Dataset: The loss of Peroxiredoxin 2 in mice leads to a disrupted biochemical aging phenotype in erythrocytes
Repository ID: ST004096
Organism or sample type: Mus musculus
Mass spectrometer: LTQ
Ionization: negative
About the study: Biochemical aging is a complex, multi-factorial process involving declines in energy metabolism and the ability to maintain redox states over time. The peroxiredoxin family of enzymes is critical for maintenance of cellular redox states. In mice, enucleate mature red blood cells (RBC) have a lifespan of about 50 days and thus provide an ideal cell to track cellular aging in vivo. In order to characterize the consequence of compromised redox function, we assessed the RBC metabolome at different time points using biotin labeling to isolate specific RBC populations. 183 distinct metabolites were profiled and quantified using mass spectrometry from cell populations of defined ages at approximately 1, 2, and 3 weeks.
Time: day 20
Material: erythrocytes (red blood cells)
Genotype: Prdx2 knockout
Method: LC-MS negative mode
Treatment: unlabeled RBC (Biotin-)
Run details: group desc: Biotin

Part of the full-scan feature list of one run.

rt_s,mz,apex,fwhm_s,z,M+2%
381,433.6,2.7e3,3,-,-
381,429.7,2.4e3,3,-,-
381,531.9,2.2e3,1,-,-
381,436.3,2.0e3,2,-,-
381,475.3,1.9e3,3,-,-
381,564.8,1.8e3,3,-,-
381,430.9,1.8e3,4,-,-
381,510.7,1.6e3,5,-,-
381,630.2,1.6e3,4,-,-
381,574.6,1.5e3,6,-,-
381,772.8,1.4e3,3,-,-
381,541.8,1.4e3,3,-,-
381,423.4,1.3e3,3,-,-
382,147.1,1.0e4,16,-,-
382,230.1,6.5e3,22,-,-
382,274.3,4.8e3,7,-,-
382,266.3,4.5e3,3,-,-
382,302.3,4.4e3,12,-,-
382,222.2,3.8e3,6,-,-
382,502.6,3.2e3,3,-,-
382,268.4,3.1e3,6,-,-
382,377.4,3.1e3,2,-,-
382,396.4,2.9e3,4,-,-
382,428.7,2.5e3,3,-,-
382,375.0,2.3e3,8,-,-
382,395.4,2.1e3,5,-,-
382,513.9,1.9e3,2,-,-
382,321.5,1.9e3,5,-,-
382,643.6,1.6e3,3,-,-
382,465.3,1.6e3,4,-,-
382,466.0,1.5e3,6,-,-
382,315.3,4.8e3,6,-,-
382,325.4,4.3e3,3,-,-
382,476.6,4.0e3,2,1,-
382,251.5,3.9e3,6,-,-
382,304.4,2.6e3,3,-,-
382,467.3,2.2e3,3,-,-
382,288.8,2.2e3,3,-,-
382,414.4,2.2e3,2,-,-
382,359.3,2.1e3,3,-,-
382,461.3,2.1e3,3,-,-
382,454.9,2.0e3,2,-,-
382,839.6,1.9e3,3,-,-
382,557.3,1.6e3,6,-,-
382,345.8,1.5e3,5,-,-
382,799.7,1.4e3,3,-,-
382,407.8,3.5e3,2,-,-
382,379.8,3.0e3,3,-,-
382,426.3,2.3e3,4,-,-
382,392.7,2.2e3,4,-,-
382,469.5,1.5e3,4,-,-
382,825.0,1.5e3,2,-,-
383,250.7,7.3e3,9,-,-
383,248.3,3.6e3,3,-,-
383,413.1,3.0e3,4,-,-
383,500.7,2.9e3,7,-,-
383,343.0,2.9e3,5,-,-
383,658.0,2.2e3,3,-,-
383,514.6,2.0e3,4,-,-
383,547.0,2.0e3,4,-,-
383,386.6,1.9e3,5,-,-
383,360.0,1.9e3,4,-,-
383,322.4,1.5e3,6,-,-
383,838.8,1.3e3,4,-,-
383,468.3,2.7e3,4,-,-
383,508.4,2.4e3,3,-,-
383,442.8,2.2e3,6,-,-
383,456.7,1.9e3,8,-,-
383,411.9,1.9e3,5,-,-
383,276.2,1.7e3,3,-,-
383,540.5,1.6e3,5,-,-
383,455.7,1.4e3,4,-,-
384,111.2,3.6e3,3,-,-
384,385.0,2.7e3,2,-,-
384,473.8,2.1e3,3,-,-
384,419.3,2.0e3,5,-,-
384,480.7,1.9e3,4,-,-
384,446.8,1.3e3,3,-,-
384,206.2,5.7e3,8,-,-
384,461.7,2.7e3,2,-,-
384,545.6,2.3e3,3,-,-
384,357.6,1.9e3,4,-,-
384,443.5,1.9e3,3,-,-
384,504.7,1.8e3,3,-,-
384,336.0,1.8e3,2,-,-
384,425.6,1.8e3,6,-,-
384,754.5,1.4e3,3,-,-
385,326.7,2.7e3,3,-,-
385,381.3,2.4e3,3,-,-
385,415.0,2.1e3,2,-,-
385,471.3,2.1e3,4,-,-
385,435.8,1.7e3,5,-,-
385,481.8,1.6e3,3,-,-
385,384.0,1.3e3,3,-,-
385,144.3,8.4e3,12,-,-
385,555.4,1.3e3,5,-,-
386,400.2,3.4e3,4,-,-
386,427.0,1.8e3,8,-,-
386,363.3,5.2e3,18,-,-
386,128.2,2.9e3,11,-,-
386,399.7,2.3e3,7,-,-
386,670.3,2.1e3,3,-,-
386,264.3,2.1e3,9,-,-
386,585.9,1.9e3,6,-,-
386,460.4,1.8e3,3,-,-
386,437.7,1.8e3,3,-,-
386,402.9,1.5e3,7,-,-
386,470.6,1.4e3,6,-,-
386,783.7,1.3e3,2,-,-
386,590.6,1.3e3,1,-,-
386,325.7,3.7e3,3,-,-
386,160.3,3.0e3,9,-,-
386,380.8,1.7e3,3,-,-
387,417.1,2.8e3,3,-,-
387,287.8,2.3e3,7,-,-
387,458.4,1.9e3,3,-,-
387,331.3,1.8e3,3,-,-
387,502.4,1.6e3,4,-,-
387,524.8,1.4e3,4,-,-
387,302.5,3.7e3,5,-,-
387,499.5,2.2e3,5,-,-
387,351.5,2.2e3,4,-,-
387,445.8,1.5e3,2,-,-
387,648.7,1.4e3,5,-,-
388,503.6,2.3e3,2,-,-
388,512.7,2.2e3,3,-,-
388,427.9,2.1e3,7,-,-
388,371.0,2.1e3,6,-,-
388,422.5,2.0e3,2,-,-
388,377.9,1.9e3,4,-,-
388,567.6,1.8e3,5,-,-
388,306.4,1.5e3,3,-,-
388,416.8,2.6e3,4,-,-
388,544.5,1.6e3,3,-,-
388,415.5,1.6e3,4,-,-
388,430.6,1.6e3,7,-,-
388,456.2,1.4e3,4,-,-
389,468.5,1.9e3,4,-,-
389,467.5,1.7e3,5,-,-
389,556.4,1.3e3,4,-,-
389,264.8,2.6e3,4,-,-
389,610.2,2.5e3,3,-,-
389,379.2,2.3e3,3,-,-
389,554.8,1.5e3,4,1,-
389,246.0,3.2e3,8,-,-
389,274.1,2.2e3,5,-,-
389,388.6,1.3e3,4,-,-
390,368.5,1.5e3,4,-,-
390,541.7,1.5e3,5,-,-
390,408.5,1.3e3,4,-,-
390,287.4,3.2e3,11,-,-
390,328.3,2.2e3,4,-,-
390,380.6,1.9e3,3,-,-
390,387.0,1.9e3,4,-,-
390,463.2,1.8e3,2,-,-
391,392.9,1.8e3,3,-,-
391,242.3,3.7e3,6,-,-
391,251.1,3.6e3,9,-,-
391,274.4,2.3e3,4,-,-
391,326.9,2.3e3,7,-,-
391,772.8,1.4e3,2,-,-
392,329.8,2.3e3,7,-,-
392,530.6,1.5e3,4,-,-
392,262.3,1.3e3,10,-,-
392,405.2,1.5e3,4,-,-
392,634.3,1.4e3,3,-,-
393,328.9,4.9e3,11,-,-
393,351.2,2.9e3,4,-,-
393,111.2,2.7e3,3,-,-
393,324.5,1.5e3,4,-,-
393,459.3,1.3e3,3,-,-
393,400.8,2.4e3,6,-,-
393,517.6,1.7e3,2,-,-
393,565.7,1.4e3,3,-,-
393,355.9,1.3e3,5,-,-
393,372.2,2.9e3,4,-,-
393,289.1,2.1e3,8,1,-
394,438.6,1.5e3,5,-,-
394,272.3,1.3e3,3,-,-
395,363.1,3.7e3,4,-,-
395,273.1,2.5e3,4,-,-
395,222.1,2.3e3,4,-,-
395,288.3,2.2e3,2,-,-
395,433.1,1.5e3,5,-,-
395,460.8,1.4e3,3,-,-
396,258.4,3.3e3,8,-,-
396,250.5,4.2e3,2,-,-
396,217.0,3.0e3,18,-,-
396,266.7,2.0e3,5,-,-
396,341.0,1.4e3,4,-,-
396,220.1,1.4e3,4,-,-
396,481.0,1.3e3,4,-,-
397,287.9,1.8e3,8,-,-
397,380.4,1.4e3,2,-,-
397,373.3,1.5e3,5,-,-
397,262.9,1.3e3,4,-,-
397,493.9,1.3e3,4,-,-
398,399.1,1.5e3,5,-,-
398,287.3,2.2e3,6,-,-
398,327.3,1.5e3,4,-,-
399,242.1,1.6e3,6,-,-
399,371.0,1.4e3,6,-,-
399,514.2,1.3e3,1,-,-
399,220.4,1.4e3,2,-,-
400,278.7,2.1e3,4,-,-
400,274.4,1.5e3,6,-,-
401,329.8,1.5e3,6,-,-
402,156.3,2.7e3,8,-,-
403,272.4,1.5e3,4,-,-
403,294.8,1.5e3,3,-,-
404,372.4,3.0e3,5,1,-
404,268.3,1.7e3,22,-,-
405,106.4,1.5e4,3,-,-
405,261.0,1.6e3,10,-,-
406,363.5,2.2e3,7,-,-
406,313.0,1.5e3,10,-,-
406,350.5,1.4e3,3,-,-
406,296.6,1.4e3,9,-,-
407,272.6,1.4e3,3,-,-
408,239.2,1.5e3,6,-,-
409,350.8,1.9e3,5,-,-
410,274.3,1.4e3,4,-,-
411,327.0,1.4e3,3,-,-
412,298.6,1.7e3,8,-,-
413,372.7,2.6e3,25,-,-
413,315.8,1.7e3,8,-,-
413,314.6,1.4e3,6,-,-
414,240.1,1.4e3,6,-,-
417,295.1,1.9e3,5,-,-
417,314.2,1.4e3,5,-,-
422,536.5,1.4e3,4,1,-
423,311.2,1.4e3,8,-,-
424,350.7,1.6e3,3,-,-
425,260.0,1.8e3,5,-,-
426,222.7,2.4e3,4,-,-
426,280.5,1.6e3,12,-,-
426,261.1,1.6e3,11,-,-
427,250.3,1.7e3,3,-,-
427,216.2,1.8e3,4,-,-
427,192.1,1.6e3,16,-,-
427,350.2,1.4e3,8,-,-
428,327.1,1.4e3,5,-,-
430,262.4,1.4e3,7,-,-
431,272.8,1.9e3,11,-,-
432,315.8,1.6e3,2,-,-
433,295.1,1.8e3,3,-,-
435,258.3,2.3e3,3,-,-
435,328.7,2.0e3,6,-,-
435,278.4,1.7e3,5,-,-
436,272.7,1.5e3,5,-,-
436,288.9,1.5e3,10,-,-
437,472.0,1.4e3,3,-,-
437,351.2,1.6e3,13,-,-
440,264.1,1.7e3,5,-,-
440,329.0,2.2e3,6,-,-
441,216.4,2.0e3,4,-,-
443,234.1,1.4e3,4,-,-
443,288.7,1.4e3,2,-,-
446,408.1,1.3e3,2,-,-
447,295.2,1.5e3,8,-,-
